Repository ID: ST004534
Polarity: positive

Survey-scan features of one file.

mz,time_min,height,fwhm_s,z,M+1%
343.272,0.07,2.4e4,7,-,-
305.170,0.11,3.7e4,6,-,-
327.914,0.11,2.2e4,6,-,-
334.905,0.12,2.5e4,5,-,-
339.303,0.12,2.3e4,8,-,-
330.728,0.13,2.2e4,6,-,-
331.298,0.13,2.2e4,6,-,-
334.920,0.16,2.3e4,6,-,-
347.890,0.18,2.4e4,5,-,-
353.341,0.21,1.1e5,10,-,-
361.235,0.21,1.1e5,10,-,-
385.272,0.21,1.0e5,10,-,-
358.227,0.21,8.7e4,10,-,-
375.173,0.21,7.1e4,10,-,-
386.241,0.21,7.0e4,10,-,-
357.225,0.21,6.2e4,10,-,-
365.229,0.21,6.2e4,10,-,-
382.367,0.21,5.1e4,10,-,-
351.227,0.21,4.7e4,10,-,-
364.247,0.21,4.2e4,10,-,-
389.046,0.21,4.2e4,10,-,-
395.331,0.21,3.5e4,10,-,-
358.765,0.21,3.5e4,10,-,-
360.292,0.21,3.2e4,10,-,-
370.715,0.21,3.0e4,10,-,-
394.230,0.21,2.3e4,4,-,-
371.256,0.22,1.0e5,10,-,-
398.331,0.22,1.0e5,10,-,-
353.193,0.22,9.5e4,10,-,-
366.160,0.22,9.4e4,10,-,-
351.306,0.22,9.1e4,10,-,-
353.230,0.22,8.6e4,10,-,-
365.302,0.22,7.9e4,10,-,-
364.314,0.22,6.6e4,10,2,40
383.240,0.22,4.4e4,10,-,-
383.350,0.22,4.2e4,10,-,-
375.287,0.22,4.1e4,10,-,-
395.350,0.22,4.0e4,10,-,-
393.335,0.22,4.0e4,10,-,-
370.203,0.22,3.8e4,10,-,-
384.384,0.22,2.9e4,4,-,-
366.336,0.22,2.8e4,10,-,-
350.279,0.22,2.7e4,9,-,-
350.207,0.22,2.7e4,10,-,-
390.200,0.22,2.1e4,5,-,-
397.293,0.24,1.0e5,10,-,-
364.181,0.24,9.1e4,10,-,-
397.232,0.24,9.1e4,10,-,-
357.189,0.24,8.9e4,10,-,-
385.208,0.24,8.4e4,10,-,-
367.108,0.24,8.2e4,10,-,-
357.203,0.24,7.4e4,10,-,-
388.200,0.24,7.1e4,10,-,-
352.307,0.24,5.6e4,10,-,-
368.949,0.24,4.4e4,10,-,-
358.261,0.24,3.5e4,10,-,-
381.373,0.24,3.1e4,10,-,-
368.254,0.24,2.7e4,8,-,-
378.334,0.24,2.6e4,4,-,-
392.795,0.24,2.6e4,10,-,-
388.355,0.25,1.1e5,10,-,-
362.244,0.25,8.5e4,10,-,-
386.397,0.25,6.8e4,10,-,-
353.209,0.25,6.0e4,10,-,-
359.218,0.25,5.9e4,10,-,-
363.227,0.25,5.5e4,10,-,-
359.257,0.25,5.5e4,10,-,-
370.128,0.25,5.2e4,10,-,-
398.436,0.25,4.8e4,10,-,-
364.964,0.25,4.3e4,10,-,-
383.170,0.25,4.1e4,10,-,-
367.223,0.25,3.3e4,10,-,-
360.174,0.25,2.3e4,5,-,-
356.850,0.25,2.0e4,6,-,-
380.279,0.26,1.1e5,10,-,-
388.280,0.26,7.8e4,10,-,-
364.280,0.26,7.7e4,10,-,-
389.178,0.26,7.2e4,10,-,-
374.341,0.26,5.7e4,10,-,-
355.322,0.26,5.3e4,10,-,-
392.850,0.26,4.4e4,10,-,-
397.256,0.26,4.4e4,10,-,-
391.246,0.26,3.9e4,10,-,-
367.375,0.26,3.7e4,10,-,-
356.314,0.26,3.7e4,10,-,-
372.164,0.26,3.6e4,10,-,-
367.068,0.26,3.5e4,10,-,-
390.337,0.26,3.1e4,10,-,-
361.295,0.26,3.1e4,6,-,-
367.171,0.26,3.0e4,10,-,-
352.247,0.26,2.9e4,10,-,-
358.155,0.26,2.7e4,4,-,-
367.247,0.27,8.9e4,10,-,-
367.209,0.27,7.6e4,10,-,-
387.236,0.27,7.2e4,10,-,-
389.111,0.27,5.5e4,10,-,-
380.351,0.27,5.0e4,10,-,-
370.830,0.27,4.6e4,10,-,-
381.696,0.27,4.0e4,10,-,-
380.178,0.27,3.9e4,10,-,-
